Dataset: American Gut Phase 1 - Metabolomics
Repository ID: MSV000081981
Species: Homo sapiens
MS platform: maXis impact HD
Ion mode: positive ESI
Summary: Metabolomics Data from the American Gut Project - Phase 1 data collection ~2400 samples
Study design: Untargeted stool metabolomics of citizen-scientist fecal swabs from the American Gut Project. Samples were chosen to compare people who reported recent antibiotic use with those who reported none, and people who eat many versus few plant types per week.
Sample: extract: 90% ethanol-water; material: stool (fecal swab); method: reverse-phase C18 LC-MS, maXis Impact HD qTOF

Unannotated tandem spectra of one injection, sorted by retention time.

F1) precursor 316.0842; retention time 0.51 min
strong (>30%): 209.026
medium (5-30%): 84.042 136.085 137.005 153.044 160.990 162.031 165.000 174.038 194.002 210.036 214.949 252.066 286.069 287.073 298.069 299.159 300.042 308.036
weak (<5%): 111.066 155.058 181.023 197.022 197.126 213.071 223.986 269.036 298.144 299.198

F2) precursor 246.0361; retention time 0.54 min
strong (>30%): 246.037
medium (5-30%): 84.067 84.080 121.024 130.115 136.114 140.035 141.127 142.082 161.058 167.106 173.014 182.972 191.030 200.126 213.046 215.000 225.037 238.020 240.018
weak (<5%): 152.093

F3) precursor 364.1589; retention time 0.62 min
strong (>30%): 212.129 318.150 328.141 346.150 364.158
medium (5-30%): 88.042 111.045 112.045 122.058 126.053 127.041 138.126 141.053 142.121 166.082 166.120 167.112 174.115 180.071 194.118 210.109 213.131 230.137 240.120 258.126 282.133 290.081 300.153 319.158 323.985 339.143 344.023 344.121 347.133 347.149 362.102

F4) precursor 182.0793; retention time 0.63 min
strong (>30%): 182.077
medium (5-30%): 84.960 117.056 122.062 134.061 136.072 147.016 148.031 150.052 159.966 166.049 167.005 170.961 173.080 179.072
weak (<5%): 113.967 155.974 164.995

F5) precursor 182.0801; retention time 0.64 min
strong (>30%): 182.077
medium (5-30%): 84.082 97.971 113.961 131.972 136.071 159.967 162.050 165.080 170.027

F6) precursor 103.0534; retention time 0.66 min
strong (>30%): 103.054
medium (5-30%): 77.040 95.047

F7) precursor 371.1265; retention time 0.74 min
strong (>30%): 167.070 223.040 312.089 371.128
medium (5-30%): 108.044 159.023 160.049 165.055 174.055 176.070 179.015 181.031 190.009 190.118 191.022 192.069 192.124 196.086 208.833 211.044 213.064 224.047 250.049 250.083 250.112 265.938 276.021 280.064 281.053 283.081 300.083 301.086 302.007 313.092 323.127 369.204

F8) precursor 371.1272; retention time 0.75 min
strong (>30%): 167.068 223.041 300.087 312.091 371.126
medium (5-30%): 116.065 128.064 131.047 133.099 167.017 167.048 176.071 179.016 190.017 191.013 191.072 192.076 201.019 201.848 208.016 208.088 213.051 219.085 224.048 225.037 227.140 250.108 265.050 266.082 268.099 308.103 314.112 317.057 333.183 365.393 369.175

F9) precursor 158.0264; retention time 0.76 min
strong (>30%): 158.028
medium (5-30%): 97.997 112.074 113.027 113.105 116.978 125.007 130.034 142.074
weak (<5%): 106.993 115.956 134.985 136.042

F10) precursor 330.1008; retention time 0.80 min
strong (>30%): 223.042
medium (5-30%): 116.055 142.090 162.069 167.070 176.043 177.052 179.014 181.030 191.070 195.085 211.041 215.105 222.830 224.045 225.059 228.094 293.054 300.092 312.095 330.100
weak (<5%): 123.042 147.959 166.006 180.023 192.076 208.014 223.156 257.078 264.884 273.083

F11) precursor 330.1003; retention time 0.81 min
strong (>30%): 223.042
medium (5-30%): 162.012 167.073 179.018 207.089 208.019 211.044 224.046 300.083 312.091 313.093 330.100
weak (<5%): 135.998 190.010 191.068 192.073 193.083

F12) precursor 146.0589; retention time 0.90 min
strong (>30%): 146.060
medium (5-30%): 118.065 122.018 128.050
weak (<5%): 119.036 128.020 133.038

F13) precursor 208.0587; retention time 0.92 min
strong (>30%): 146.059
medium (5-30%): 128.051 129.051 190.046
weak (<5%): 87.040 108.076

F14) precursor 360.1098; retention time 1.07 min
strong (>30%): 224.103
medium (5-30%): 150.897 164.153 166.124 168.080 181.089 193.076 195.012 195.100 204.090 209.077 213.008 225.102 228.052 241.094 251.137 274.073 281.958 286.041 288.119 292.116 297.092 299.253 314.029 329.002 332.228 349.077 357.833 360.109

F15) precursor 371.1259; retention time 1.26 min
strong (>30%): 167.069 179.017 223.041 300.091 312.091 371.126
medium (5-30%): 121.101 133.066 134.019 135.993 151.020 158.023 158.092 161.017 161.065 163.020 168.072 181.036 181.083 192.072 193.087 207.055 208.980 211.044 219.089 225.032 249.061 250.102 252.070 268.154 301.075 313.089 316.054 322.096 325.133 332.076

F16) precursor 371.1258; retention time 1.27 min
strong (>30%): 223.042 300.089 312.092 371.125
medium (5-30%): 121.063 133.050 147.044 151.020 162.015 165.993 167.073 173.017 175.023 179.018 181.089 191.068 193.043 196.919 207.072 208.091 213.053 224.044 226.035 252.065 254.841 256.023 267.075 276.886 309.014 313.095 314.039 369.039
weak (<5%): 138.988 187.065 190.047 208.012

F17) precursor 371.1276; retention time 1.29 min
strong (>30%): 167.070 179.016 211.041 223.043 300.096 312.091 371.124
medium (5-30%): 138.125 148.074 151.012 155.012 162.011 168.073 176.032 180.020 181.026 181.065 191.070 192.066 203.095 206.027 208.098 212.029 224.040 225.019 225.051 226.031 236.878 250.110 258.030 267.089 278.121 311.050 313.091 353.161 355.196

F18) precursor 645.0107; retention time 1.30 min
strong (>30%): 316.954 367.085 380.862 400.148 436.937 438.043 444.782 455.025 470.464 511.434 526.921 549.896 550.813 590.340 604.089 622.032 626.198 634.436 642.253 645.019
medium (5-30%): 311.106 400.017 457.054 536.940

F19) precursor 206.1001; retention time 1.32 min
strong (>30%): 146.059 188.070
medium (5-30%): 130.061 144.081 159.093 188.034 189.072
weak (<5%): 117.051 118.064 132.081 143.075 170.060

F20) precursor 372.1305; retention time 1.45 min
strong (>30%): 167.070 223.040 300.088 312.089
medium (5-30%): 87.102 133.085 134.016 143.063 149.007 151.021 168.069 169.084 173.057 176.068 178.011 179.015 180.017 181.031 191.069 208.029 209.018 211.035 212.043 217.029 218.083 224.045 225.045 250.109 252.070 266.075 291.134 294.074 302.007 313.095 327.048 372.129

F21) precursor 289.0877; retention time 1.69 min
strong (>30%): 289.089
medium (5-30%): 140.007 143.120 156.125 160.045 168.006 171.114 213.032 227.188 243.149 261.000 267.030
weak (<5%): 123.003 132.103 135.040 169.046 187.037 231.081 263.990 270.084

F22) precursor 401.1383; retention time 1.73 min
strong (>30%): 176.082 191.068 206.091 207.102 265.130 266.139
medium (5-30%): 132.054 133.023 142.085 174.020 175.074 177.072 177.098 190.060 192.071 193.073 195.090 205.090 208.064 220.057 222.112 223.112 237.056 253.091 264.113 295.181 299.063 314.098 332.987 338.300 343.072 357.079 358.115 387.138 399.082 399.231

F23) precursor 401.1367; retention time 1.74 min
strong (>30%): 176.081 206.092 207.101 265.131
medium (5-30%): 116.997 148.061 151.018 151.981 160.044 161.012 161.089 175.063 177.051 177.090 190.086 191.071 192.077 208.106 223.117 225.065 248.082 255.060 262.073 266.134 267.139 268.101 268.148 275.151 302.935 317.130 324.098 365.164 366.999 370.015 375.160 388.367

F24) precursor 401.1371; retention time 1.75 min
strong (>30%): 191.067 206.096 207.100 265.131 266.137
medium (5-30%): 103.054 124.056 131.047 133.061 138.986 159.977 163.078 164.087 175.077 176.080 177.051 181.005 181.079 192.073 192.103 193.066 199.075 206.919 208.106 213.064 222.113 223.118 236.126 237.056 257.044 262.187 265.068 320.971 337.190 360.117 374.055

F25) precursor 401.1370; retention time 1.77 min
strong (>30%): 175.073 191.067 206.093 207.098 265.127 266.136
medium (5-30%): 132.077 155.122 161.062 163.072 176.079 177.087 177.957 192.073 192.103 199.029 206.892 208.097 209.090 212.001 229.046 240.026 266.711 267.137 268.114 272.092 291.142 296.059 307.134 307.212 316.927 333.160 358.199 381.201 399.219 399.259

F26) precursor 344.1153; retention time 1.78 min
strong (>30%): 237.057
medium (5-30%): 162.069 163.079 194.035 194.074 206.037 206.094 207.014 207.097 222.031 225.057 238.060 280.100 297.080 326.109 344.115
weak (<5%): 114.107 161.062 188.085 195.101 208.016 314.097 328.153

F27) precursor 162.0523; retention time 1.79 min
strong (>30%): 162.054
medium (5-30%): 84.959 113.036 116.051 120.042 120.980 141.026 143.998

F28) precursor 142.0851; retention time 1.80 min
strong (>30%): 125.060 142.085
medium (5-30%): 79.054 81.072 97.973 115.980 124.076 131.976 138.049

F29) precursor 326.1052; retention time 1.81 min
strong (>30%): 237.060
medium (5-30%): 80.048 84.078 111.044 130.083 134.018 138.059 166.047 167.067 181.084 183.070 193.026 195.029 205.090 206.086 206.983 207.005 212.102 215.961 217.151 221.054 222.035 228.099 232.006 239.054 240.016 249.092 264.055 268.120 280.095 284.061 286.006 303.285 305.026 324.003 326.106

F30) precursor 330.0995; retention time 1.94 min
strong (>30%): 223.038 312.094
medium (5-30%): 84.079 116.073 120.009 129.107 131.047 133.026 136.000 143.011 148.112 155.053 155.067 161.985 164.070 167.075 177.057 179.017 180.107 182.962 190.049 192.079 208.026 209.127 222.104 222.908 224.042 225.035 238.091 251.074 271.990 301.088 307.676 310.135 313.099 330.100

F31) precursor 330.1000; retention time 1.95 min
strong (>30%): 223.042
medium (5-30%): 134.050 135.113 137.063 151.025 151.086 162.009 167.069 169.036 179.014 182.118 191.068 193.056 208.016 211.043 214.100 215.061 224.044 231.055 248.112 254.045 254.149 256.974 267.052 271.048 282.165 298.154 311.074 311.110 312.089 312.156 328.120 328.189 330.095
weak (<5%): 152.987 161.056

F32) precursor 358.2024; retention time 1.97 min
strong (>30%): 358.201
medium (5-30%): 78.103 82.030 102.088 109.022 127.071 156.066 166.075 169.084 176.114 178.988 195.085 199.069 207.983 210.031 210.067 232.891 239.201 241.076 242.124 257.068 264.117 277.155 286.989 295.163 303.084 303.134 304.107 307.092 316.123 321.143 323.099 327.662 329.934 337.043 342.127

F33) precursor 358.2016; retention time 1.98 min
strong (>30%): 358.204
medium (5-30%): 84.081 149.101 151.087 165.070 175.085 181.081 194.997 212.083 226.028 238.097 243.133 252.032 253.084 254.098 255.099 259.097 259.964 262.005 265.041 268.049 269.068 269.121 270.089 271.042 275.067 281.109 285.100 286.118 295.128 311.137 332.918 333.033 335.078 341.106 356.212

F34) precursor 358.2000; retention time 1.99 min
strong (>30%): 358.202
medium (5-30%): 97.066 98.981 100.075 181.073 192.057 210.067 221.103 293.207 296.066 296.196 353.053
weak (<5%): 115.037 141.141 143.072 176.069 182.067 188.034 198.096 208.045 230.040 237.152 241.133 253.087 254.107 255.136 266.913 270.123 285.120 286.095 287.146 296.143 327.140 341.078 351.159 356.184

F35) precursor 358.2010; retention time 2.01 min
strong (>30%): 358.198
medium (5-30%): 124.077 128.069 172.048 178.085 192.095 195.077 198.109 212.113 221.104 222.124 223.154 225.093 226.089 227.109 241.133 254.084 255.098 257.045 261.044 269.951 270.094 273.155 281.119 282.120 285.113 286.070 292.107 295.156 318.991 322.015 339.150 342.008 352.821 356.153 356.200

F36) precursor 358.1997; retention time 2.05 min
strong (>30%): 358.200
medium (5-30%): 97.025 112.083 134.059 135.115 147.117 163.076 170.080 176.057 199.182 205.021 205.097 209.091 227.171 237.069 239.007 239.100 251.110 254.089 256.106 259.127 275.100 277.115 280.136 285.118 286.111 295.196 313.092 330.331 334.064 334.914 338.072 339.160 341.187 342.100 356.163

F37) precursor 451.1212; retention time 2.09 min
strong (>30%): 451.118
medium (5-30%): 142.943 164.921 166.051 171.057 195.078 213.125 247.991 261.031 272.157 294.046 309.127 313.120 314.907 315.154 326.100 331.143 358.176 398.893 403.031 405.812 411.339 428.980 440.685 446.125 448.730 449.224

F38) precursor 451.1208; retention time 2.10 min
strong (>30%): 451.125
medium (5-30%): 85.063 125.079 166.020 172.067 173.081 181.018 195.074 200.089 211.096 218.088 220.095 238.096 245.044 263.059 269.006 288.123 292.137 313.072 331.173 334.073 373.114 395.968 412.183 428.110 435.720 444.304 444.656 448.256 449.095 449.147 449.218
weak (<5%): 287.140 372.242 430.112 447.115

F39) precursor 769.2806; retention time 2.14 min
strong (>30%): 237.058 326.107 385.141
medium (5-30%): 181.086 194.036 225.058 227.070 314.107 315.111 386.143
weak (<5%): 182.092 222.118 327.111

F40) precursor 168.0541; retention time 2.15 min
strong (>30%): 168.054
medium (5-30%): 79.053 84.960 89.061 102.970 105.034 111.049 119.123 125.985 143.967 143.995 148.054 151.092 157.121
weak (<5%): 109.102 122.047 149.027 162.007
